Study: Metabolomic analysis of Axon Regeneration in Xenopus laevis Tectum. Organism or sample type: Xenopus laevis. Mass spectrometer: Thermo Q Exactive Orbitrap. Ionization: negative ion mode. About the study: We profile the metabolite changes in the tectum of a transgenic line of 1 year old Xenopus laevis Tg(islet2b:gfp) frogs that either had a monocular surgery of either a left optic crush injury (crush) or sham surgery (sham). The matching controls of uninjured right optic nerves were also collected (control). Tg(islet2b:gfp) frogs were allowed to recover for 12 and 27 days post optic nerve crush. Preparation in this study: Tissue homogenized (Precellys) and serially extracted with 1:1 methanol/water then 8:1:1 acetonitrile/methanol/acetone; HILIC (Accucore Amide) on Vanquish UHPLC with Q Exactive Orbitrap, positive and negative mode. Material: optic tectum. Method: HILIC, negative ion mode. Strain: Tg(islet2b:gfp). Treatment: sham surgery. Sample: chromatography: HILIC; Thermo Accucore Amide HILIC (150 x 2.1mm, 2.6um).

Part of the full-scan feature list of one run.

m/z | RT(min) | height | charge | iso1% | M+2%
192.051 | 3.85 | 1.8e4 | - | - | -
224.078 | 3.85 | 1.8e4 | - | - | -
238.859 | 3.85 | 1.8e4 | - | - | -
257.047 | 3.85 | 1.7e4 | - | - | -
138.005 | 3.85 | 1.7e4 | - | - | -
114.017 | 3.85 | 1.7e4 | - | - | -
215.800 | 3.85 | 1.7e4 | - | - | -
107.985 | 3.85 | 1.7e4 | - | - | -
131.036 | 3.85 | 1.6e4 | - | - | -
264.136 | 3.85 | 1.6e4 | - | - | -
182.022 | 3.85 | 1.6e4 | - | - | -
159.859 | 3.85 | 1.6e4 | - | - | -
131.989 | 3.85 | 1.6e4 | - | - | -
138.019 | 3.85 | 1.6e4 | - | - | -
194.924 | 3.85 | 1.5e4 | - | - | -
145.050 | 3.85 | 1.5e4 | - | - | -
231.071 | 3.85 | 1.5e4 | - | - | -
236.081 | 3.85 | 1.4e4 | - | - | -
132.864 | 3.85 | 1.3e4 | - | - | -
144.056 | 3.85 | 1.3e4 | - | - | -
318.088 | 3.85 | 1.3e4 | - | - | -
789.541 | 3.85 | 1.3e4 | - | - | -
246.805 | 3.85 | 1.3e4 | - | - | -
335.863 | 3.85 | 1.2e4 | - | - | -
135.912 | 3.85 | 1.2e4 | - | - | -
411.654 | 3.85 | 1.2e4 | - | - | -
300.094 | 3.85 | 1.2e4 | - | - | -
182.900 | 3.85 | 1.1e4 | - | - | -
265.851 | 3.85 | 1.1e4 | - | - | -
152.925 | 3.85 | 1.0e4 | - | - | -
211.059 | 3.85 | 9.6e3 | - | - | -
206.945 | 3.85 | 9.3e3 | - | - | -
250.885 | 3.85 | 7.8e3 | - | - | -
124.954 | 3.85 | 7.7e3 | - | - | -
273.828 | 3.85 | 6.5e3 | - | - | -
173.085 | 3.87 | 1.4e5 | - | - | -
68.994 | 3.87 | 5.8e4 | - | - | -
232.109 | 3.87 | 5.7e4 | - | - | -
246.125 | 3.87 | 5.4e4 | - | - | -
260.141 | 3.87 | 5.3e4 | - | - | -
118.014 | 3.87 | 2.7e4 | - | - | -
137.008 | 3.87 | 2.5e4 | - | - | -
219.091 | 3.87 | 2.2e4 | - | - | -
392.193 | 3.87 | 1.6e4 | - | - | -
423.208 | 3.87 | 1.1e4 | - | - | -
100.904 | 3.87 | 9.1e3 | - | - | -
293.177 | 3.87 | 8.2e3 | - | - | -
91.876 | 3.87 | 7.7e3 | - | - | -
789.514 | 3.87 | 6.8e3 | - | - | -
231.829 | 3.87 | 6.6e3 | - | - | -
87.724 | 3.87 | 6.4e3 | - | - | -
178.977 | 3.89 | 8.1e4 | - | - | -
87.725 | 3.89 | 6.0e3 | - | - | -
170.870 | 3.94 | 1.1e5 | - | - | -
257.820 | 3.94 | 8.9e4 | - | - | -
255.822 | 3.94 | 8.0e4 | - | - | -
172.867 | 3.94 | 6.7e4 | - | - | -
178.815 | 3.94 | 6.3e4 | - | - | -
191.855 | 3.94 | 5.8e4 | - | - | -
135.970 | 3.94 | 4.9e4 | - | - | -
176.817 | 3.94 | 4.9e4 | - | - | -
214.880 | 3.94 | 4.7e4 | - | - | -
224.803 | 3.94 | 4.2e4 | - | - | -
185.865 | 3.94 | 3.6e4 | - | - | -
139.001 | 3.94 | 3.3e4 | - | - | -
259.817 | 3.94 | 3.2e4 | - | - | -
136.909 | 3.94 | 2.9e4 | - | - | -
126.880 | 3.94 | 2.5e4 | - | - | -
159.845 | 3.94 | 2.2e4 | - | - | -
293.090 | 3.94 | 2.2e4 | - | - | -
226.801 | 3.94 | 2.1e4 | - | - | -
157.862 | 3.94 | 1.9e4 | - | - | -
159.878 | 3.94 | 1.8e4 | - | - | -
141.867 | 3.94 | 1.8e4 | - | - | -
443.679 | 3.94 | 1.7e4 | - | - | -
143.864 | 3.94 | 1.4e4 | - | - | -
118.930 | 3.94 | 1.4e4 | - | - | -
257.047 | 3.94 | 1.2e4 | - | - | -
275.825 | 3.94 | 7.6e3 | - | - | -
117.020 | 3.94 | 7.5e3 | - | - | -
163.907 | 3.94 | 7.0e3 | - | - | -
105.018 | 3.96 | 1.4e5 | - | - | -
189.931 | 3.96 | 1.1e5 | - | - | -
259.050 | 3.96 | 3.0e4 | - | - | -
439.685 | 3.96 | 2.8e4 | - | - | -
270.066 | 3.96 | 2.4e4 | - | - | -
169.873 | 3.96 | 2.2e4 | - | - | -
594.323 | 3.96 | 1.8e4 | - | - | -
112.982 | 3.96 | 1.8e4 | - | - | -
306.967 | 3.96 | 1.7e4 | - | - | -
213.803 | 3.96 | 1.5e4 | - | - | -
248.887 | 3.96 | 1.4e4 | - | - | -
224.827 | 3.96 | 1.4e4 | - | - | -
223.849 | 3.96 | 1.1e4 | - | - | -
129.055 | 3.96 | 9.1e3 | - | - | -
140.985 | 3.96 | 8.6e3 | - | - | -
498.280 | 3.96 | 7.7e3 | - | - | -
267.748 | 3.96 | 6.7e3 | - | - | -
245.989 | 3.96 | 6.5e3 | - | - | -
87.726 | 3.97 | 8.3e3 | - | - | -
297.153 | 3.99 | 7.0e3 | - | - | -
162.982 | 4.01 | 8.4e4 | - | - | -
107.993 | 4.02 | 3.6e4 | - | - | -
137.008 | 4.04 | 3.5e4 | - | - | -
189.931 | 4.08 | 1.1e5 | - | - | -
90.991 | 4.08 | 1.2e4 | - | - | -
205.840 | 4.09 | 1.5e5 | - | - | -
173.085 | 4.09 | 1.3e5 | - | - | -
166.833 | 4.09 | 9.5e4 | - | - | -
161.842 | 4.09 | 9.4e4 | - | - | -
255.822 | 4.09 | 6.3e4 | - | - | -
163.839 | 4.09 | 6.0e4 | - | - | -
191.855 | 4.09 | 5.4e4 | - | - | -
180.973 | 4.09 | 3.9e4 | - | - | -
185.865 | 4.09 | 3.8e4 | - | - | -
135.970 | 4.09 | 3.8e4 | - | - | -
259.050 | 4.09 | 3.5e4 | - | - | -
221.852 | 4.09 | 3.2e4 | - | - | -
259.817 | 4.09 | 2.5e4 | - | - | -
91.026 | 4.09 | 2.4e4 | - | - | -
90.994 | 4.09 | 2.0e4 | - | - | -
102.956 | 4.09 | 2.0e4 | - | - | -
91.012 | 4.09 | 1.8e4 | - | - | -
126.880 | 4.09 | 1.7e4 | - | - | -
179.841 | 4.09 | 1.6e4 | - | - | -
90.998 | 4.09 | 1.6e4 | - | - | -
321.103 | 4.09 | 1.5e4 | - | - | -
87.727 | 4.09 | 8.6e3 | - | - | -
335.999 | 4.09 | 8.3e3 | - | - | -
210.071 | 4.09 | 6.7e3 | - | - | -
91.876 | 4.09 | 6.6e3 | - | - | -
178.977 | 4.11 | 1.2e5 | - | - | -
137.008 | 4.11 | 4.7e4 | - | - | -
112.982 | 4.11 | 2.1e4 | - | - | -
90.979 | 4.11 | 1.9e4 | - | - | -
224.983 | 4.11 | 1.7e4 | - | - | -
84.989 | 4.11 | 1.5e4 | - | - | -
87.727 | 4.11 | 1.5e4 | - | - | -
148.951 | 4.11 | 1.4e4 | - | - | -
353.076 | 4.11 | 1.3e4 | - | - | -
226.978 | 4.11 | 7.0e3 | - | - | -
518.075 | 4.13 | 6.6e3 | - | - | -
219.855 | 4.16 | 5.1e4 | - | - | -
221.852 | 4.16 | 5.0e4 | - | - | -
172.084 | 4.18 | 1.0e5 | - | - | -
172.091 | 4.18 | 7.4e4 | - | - | -
156.056 | 4.18 | 5.0e4 | - | - | -
155.970 | 4.18 | 4.4e4 | - | - | -
135.075 | 4.18 | 2.6e4 | - | - | -
172.111 | 4.18 | 1.9e4 | - | - | -
173.094 | 4.18 | 1.8e4 | - | - | -
161.875 | 4.18 | 1.7e4 | - | - | -
116.034 | 4.18 | 1.0e4 | - | - | -
91.491 | 4.18 | 8.6e3 | - | - | -
135.970 | 4.23 | 2.1e4 | - | - | -
132.864 | 4.23 | 1.9e4 | - | - | -
82.971 | 4.25 | 1.5e5 | - | - | -
112.982 | 4.25 | 2.0e4 | - | - | -
94.989 | 4.25 | 6.3e3 | - | - | -
156.056 | 4.29 | 1.5e5 | - | - | -
128.959 | 4.29 | 1.1e5 | - | - | -
182.896 | 4.29 | 8.1e4 | - | - | -
132.870 | 4.29 | 6.3e4 | - | - | -
172.094 | 4.29 | 5.6e4 | - | - | -
139.001 | 4.29 | 5.2e4 | - | - | -
141.867 | 4.29 | 4.8e4 | - | - | -
172.064 | 4.29 | 4.1e4 | - | - | -
143.864 | 4.29 | 4.0e4 | - | - | -
248.961 | 4.29 | 3.7e4 | - | - | -
218.817 | 4.29 | 3.6e4 | - | - | -
172.147 | 4.29 | 3.4e4 | - | - | -
180.812 | 4.29 | 2.9e4 | - | - | -
144.894 | 4.29 | 2.7e4 | - | - | -
172.117 | 4.29 | 2.3e4 | - | - | -
335.863 | 4.29 | 2.3e4 | - | - | -
172.097 | 4.29 | 2.3e4 | - | - | -
132.851 | 4.29 | 2.2e4 | - | - | -
132.908 | 4.29 | 1.8e4 | - | - | -
315.805 | 4.29 | 1.5e4 | - | - | -
245.793 | 4.29 | 1.4e4 | - | - | -
103.919 | 4.29 | 1.3e4 | - | - | -
173.108 | 4.29 | 1.2e4 | - | - | -
68.995 | 4.30 | 5.3e4 | - | - | -
249.942 | 4.30 | 5.2e4 | - | - | -
114.989 | 4.30 | 1.7e4 | - | - | -
265.148 | 4.30 | 1.6e4 | - | - | -
217.866 | 4.30 | 1.0e4 | - | - | -
226.978 | 4.30 | 5.7e3 | - | - | -
174.956 | 4.32 | 1.5e5 | - | - | -
381.161 | 4.32 | 1.5e5 | 1 | 33 | 34
157.871 | 4.32 | 1.4e5 | - | - | -
185.865 | 4.32 | 1.4e5 | - | - | -
159.869 | 4.32 | 1.3e5 | - | - | -
179.902 | 4.32 | 1.3e5 | - | - | -
135.970 | 4.32 | 1.2e5 | - | - | -
148.007 | 4.32 | 1.2e5 | - | - | -
235.926 | 4.32 | 1.1e5 | 1 | 10 | -
232.109 | 4.32 | 1.1e5 | - | - | -
176.817 | 4.32 | 1.0e5 | - | - | -
182.896 | 4.32 | 1.0e5 | - | - | -
227.794 | 4.32 | 9.9e4 | - | - | -
127.897 | 4.32 | 9.2e4 | - | - | -
250.112 | 4.32 | 7.8e4 | - | - | -
222.080 | 4.32 | 7.5e4 | - | - | -
246.125 | 4.32 | 7.5e4 | 1 | 21 | -
386.075 | 4.32 | 7.4e4 | 1 | 14 | -
169.874 | 4.32 | 7.4e4 | - | - | -
260.141 | 4.32 | 7.4e4 | - | - | -
214.880 | 4.32 | 7.2e4 | - | - | -
102.956 | 4.32 | 7.2e4 | - | - | -
236.096 | 4.32 | 7.0e4 | - | - | -
298.097 | 4.32 | 6.8e4 | - | - | -
159.878 | 4.32 | 6.7e4 | - | - | -
145.941 | 4.32 | 6.5e4 | - | - | -
192.929 | 4.32 | 6.2e4 | - | - | -
126.880 | 4.32 | 6.1e4 | - | - | -
159.845 | 4.32 | 6.0e4 | - | - | -
345.184 | 4.32 | 5.9e4 | - | - | -
180.973 | 4.32 | 5.8e4 | - | - | -
328.128 | 4.32 | 5.7e4 | - | - | -
157.862 | 4.32 | 5.5e4 | - | - | -
391.190 | 4.32 | 5.3e4 | 1 | 19 | -
270.066 | 4.32 | 5.2e4 | - | - | -
208.827 | 4.32 | 5.2e4 | - | - | -
228.994 | 4.32 | 5.2e4 | - | - | -
105.959 | 4.32 | 5.0e4 | - | - | -
223.849 | 4.32 | 5.0e4 | - | - | -
210.824 | 4.32 | 5.0e4 | - | - | -
171.871 | 4.32 | 4.6e4 | - | - | -
142.896 | 4.32 | 4.6e4 | - | - | -
284.081 | 4.32 | 4.6e4 | - | - | -
293.090 | 4.32 | 4.6e4 | - | - | -
110.999 | 4.32 | 4.4e4 | - | - | -
162.902 | 4.32 | 4.4e4 | - | - | -
161.849 | 4.32 | 4.3e4 | - | - | -
238.858 | 4.32 | 4.3e4 | - | - | -
179.841 | 4.32 | 4.3e4 | - | - | -
213.803 | 4.32 | 4.3e4 | - | - | -
177.844 | 4.32 | 4.1e4 | - | - | -
181.899 | 4.32 | 4.1e4 | - | - | -
203.947 | 4.32 | 4.0e4 | - | - | -
219.090 | 4.32 | 4.0e4 | - | - | -
300.097 | 4.32 | 4.0e4 | - | - | -
241.758 | 4.32 | 3.9e4 | - | - | -
161.875 | 4.32 | 3.8e4 | - | - | -
314.113 | 4.32 | 3.7e4 | - | - | -
118.004 | 4.32 | 3.7e4 | - | - | -
222.830 | 4.32 | 3.6e4 | - | - | -
203.844 | 4.32 | 3.6e4 | - | - | -
243.756 | 4.32 | 3.5e4 | - | - | -
418.082 | 4.32 | 3.5e4 | - | - | -
224.827 | 4.32 | 3.4e4 | - | - | -
211.806 | 4.32 | 3.4e4 | - | - | -
209.062 | 4.32 | 3.3e4 | - | - | -
257.047 | 4.32 | 3.3e4 | - | - | -
159.859 | 4.32 | 3.1e4 | - | - | -
163.846 | 4.32 | 3.0e4 | - | - | -
249.100 | 4.32 | 3.0e4 | - | - | -
153.991 | 4.32 | 3.0e4 | - | - | -
239.761 | 4.32 | 2.8e4 | - | - | -
215.868 | 4.32 | 2.8e4 | - | - | -
184.886 | 4.32 | 2.8e4 | - | - | -
220.814 | 4.32 | 2.8e4 | - | - | -
135.019 | 4.32 | 2.8e4 | - | - | -
183.848 | 4.32 | 2.8e4 | - | - | -
118.930 | 4.32 | 2.7e4 | - | - | -
182.988 | 4.32 | 2.6e4 | - | - | -
96.959 | 4.32 | 2.6e4 | - | - | -
224.077 | 4.32 | 2.5e4 | - | - | -
216.877 | 4.32 | 2.4e4 | - | - | -
121.003 | 4.32 | 2.4e4 | - | - | -
321.103 | 4.32 | 2.4e4 | - | - | -
300.032 | 4.32 | 2.4e4 | - | - | -
252.109 | 4.32 | 2.3e4 | - | - | -
138.019 | 4.32 | 2.3e4 | - | - | -
277.131 | 4.32 | 2.3e4 | - | - | -
206.789 | 4.32 | 2.2e4 | - | - | -
230.766 | 4.32 | 2.2e4 | - | - | -
263.115 | 4.32 | 2.1e4 | - | - | -
287.078 | 4.32 | 2.1e4 | - | - | -
131.035 | 4.32 | 2.1e4 | - | - | -
204.791 | 4.32 | 2.0e4 | - | - | -
318.088 | 4.32 | 2.0e4 | - | - | -
232.764 | 4.32 | 2.0e4 | - | - | -
130.956 | 4.32 | 2.0e4 | - | - | -
264.136 | 4.32 | 1.9e4 | - | - | -
244.807 | 4.32 | 1.9e4 | - | - | -
879.177 | 4.32 | 1.9e4 | - | - | -
118.014 | 4.32 | 1.9e4 | - | - | -
87.727 | 4.32 | 1.9e4 | - | - | -
325.834 | 4.32 | 1.8e4 | - | - | -
229.791 | 4.32 | 1.8e4 | - | - | -
231.071 | 4.32 | 1.8e4 | - | - | -
302.029 | 4.32 | 1.8e4 | - | - | -
316.802 | 4.32 | 1.7e4 | - | - | -
98.906 | 4.32 | 1.7e4 | - | - | -
272.063 | 4.32 | 1.7e4 | - | - | -
238.093 | 4.32 | 1.6e4 | - | - | -
148.950 | 4.32 | 1.6e4 | - | - | -
135.004 | 4.32 | 1.6e4 | - | - | -
168.836 | 4.32 | 1.6e4 | - | - | -
92.974 | 4.32 | 1.6e4 | - | - | -
212.821 | 4.32 | 1.4e4 | - | - | -
166.924 | 4.32 | 1.4e4 | - | - | -
144.942 | 4.32 | 1.3e4 | - | - | -
161.072 | 4.32 | 1.3e4 | - | - | -
309.067 | 4.32 | 1.3e4 | - | - | -
245.948 | 4.32 | 1.3e4 | - | - | -
183.920 | 4.32 | 1.3e4 | - | - | -
368.085 | 4.32 | 1.2e4 | - | - | -
247.891 | 4.32 | 1.2e4 | - | - | -
423.208 | 4.32 | 1.1e4 | - | - | -
108.901 | 4.32 | 1.1e4 | - | - | -
140.912 | 4.32 | 1.0e4 | - | - | -
339.200 | 4.32 | 1.0e4 | - | - | -
233.931 | 4.32 | 1.0e4 | - | - | -
336.078 | 4.34 | 4.2e4 | - | - | -
194.988 | 4.34 | 3.4e4 | - | - | -
231.932 | 4.34 | 2.4e4 | - | - | -
87.729 | 4.34 | 1.8e4 | - | - | -
311.169 | 4.34 | 1.5e4 | - | - | -
309.102 | 4.34 | 1.3e4 | - | - | -
192.932 | 4.34 | 1.0e4 | - | - | -
91.876 | 4.34 | 8.0e3 | - | - | -
91.491 | 4.43 | 7.0e3 | - | - | -
135.970 | 4.44 | 9.7e4 | - | - | -
224.803 | 4.44 | 9.3e4 | - | - | -
185.865 | 4.44 | 9.0e4 | - | - | -
127.896 | 4.44 | 8.9e4 | - | - | -
260.141 | 4.44 | 8.5e4 | - | - | -
165.001 | 4.44 | 8.4e4 | - | - | -
132.869 | 4.44 | 7.8e4 | - | - | -
132.870 | 4.44 | 7.1e4 | - | - | -
391.190 | 4.44 | 5.1e4 | - | - | -
197.802 | 4.44 | 4.8e4 | - | - | -
270.066 | 4.44 | 4.6e4 | - | - | -
226.802 | 4.44 | 4.3e4 | - | - | -
214.880 | 4.44 | 4.1e4 | - | - | -
159.878 | 4.44 | 4.0e4 | - | - | -
222.830 | 4.44 | 3.6e4 | - | - | -
183.848 | 4.44 | 3.3e4 | - | - | -
336.859 | 4.44 | 2.9e4 | - | - | -
284.081 | 4.44 | 2.9e4 | - | - | -
789.525 | 4.44 | 2.7e4 | - | - | -
218.817 | 4.44 | 2.5e4 | - | - | -
243.755 | 4.44 | 2.5e4 | - | - | -
206.789 | 4.44 | 2.4e4 | - | - | -
238.093 | 4.44 | 2.3e4 | - | - | -
325.834 | 4.44 | 2.2e4 | - | - | -
215.800 | 4.44 | 2.1e4 | - | - | -
161.875 | 4.44 | 2.1e4 | - | - | -
170.833 | 4.44 | 2.1e4 | - | - | -
204.791 | 4.44 | 1.9e4 | - | - | -
121.029 | 4.44 | 1.3e4 | - | - | -
119.993 | 4.44 | 1.2e4 | - | - | -
166.924 | 4.44 | 9.1e3 | - | - | -
259.050 | 4.50 | 4.3e4 | - | - | -
293.090 | 4.50 | 3.6e4 | - | - | -
241.758 | 4.50 | 2.9e4 | - | - | -
172.027 | 4.50 | 2.8e4 | - | - | -
110.999 | 4.50 | 2.5e4 | - | - | -
345.184 | 4.50 | 1.9e4 | - | - | -
107.985 | 4.50 | 1.5e4 | - | - | -
318.799 | 4.50 | 1.3e4 | - | - | -
146.908 | 4.50 | 9.0e3 | - | - | -
381.161 | 4.51 | 1.1e5 | - | - | -
174.094 | 4.51 | 1.0e5 | - | - | -
232.109 | 4.51 | 9.4e4 | - | - | -
236.087 | 4.51 | 7.5e4 | - | - | -
250.112 | 4.51 | 6.7e4 | - | - | -
222.080 | 4.51 | 6.3e4 | - | - | -
169.873 | 4.51 | 5.2e4 | - | - | -
179.841 | 4.51 | 3.8e4 | - | - | -
130.956 | 4.51 | 3.1e4 | - | - | -
160.837 | 4.51 | 2.7e4 | - | - | -
195.817 | 4.51 | 2.6e4 | - | - | -
211.806 | 4.51 | 2.2e4 | - | - | -
383.158 | 4.53 | 4.6e4 | - | - | -
213.803 | 4.53 | 3.9e4 | - | - | -
391.190 | 4.53 | 3.8e4 | - | - | -
130.014 | 4.53 | 3.7e4 | - | - | -
94.010 | 4.53 | 3.4e4 | - | - | -
219.091 | 4.53 | 3.3e4 | - | - | -
87.725 | 4.53 | 3.1e4 | - | - | -
160.836 | 4.53 | 2.9e4 | - | - | -
245.948 | 4.53 | 2.4e4 | - | - | -
321.103 | 4.53 | 2.3e4 | - | - | -
90.518 | 4.53 | 2.2e4 | - | - | -
98.024 | 4.53 | 2.2e4 | - | - | -
138.019 | 4.53 | 2.2e4 | - | - | -
87.727 | 4.53 | 1.9e4 | - | - | -
277.131 | 4.53 | 1.9e4 | - | - | -
172.108 | 4.53 | 1.8e4 | - | - | -
344.979 | 4.53 | 1.7e4 | - | - | -
223.850 | 4.57 | 1.3e5 | - | - | -
90.998 | 4.57 | 1.0e5 | - | - | -
211.065 | 4.57 | 9.9e4 | - | - | -
90.993 | 4.57 | 8.4e4 | - | - | -
197.803 | 4.57 | 8.1e4 | - | - | -
90.994 | 4.57 | 7.8e4 | - | - | -
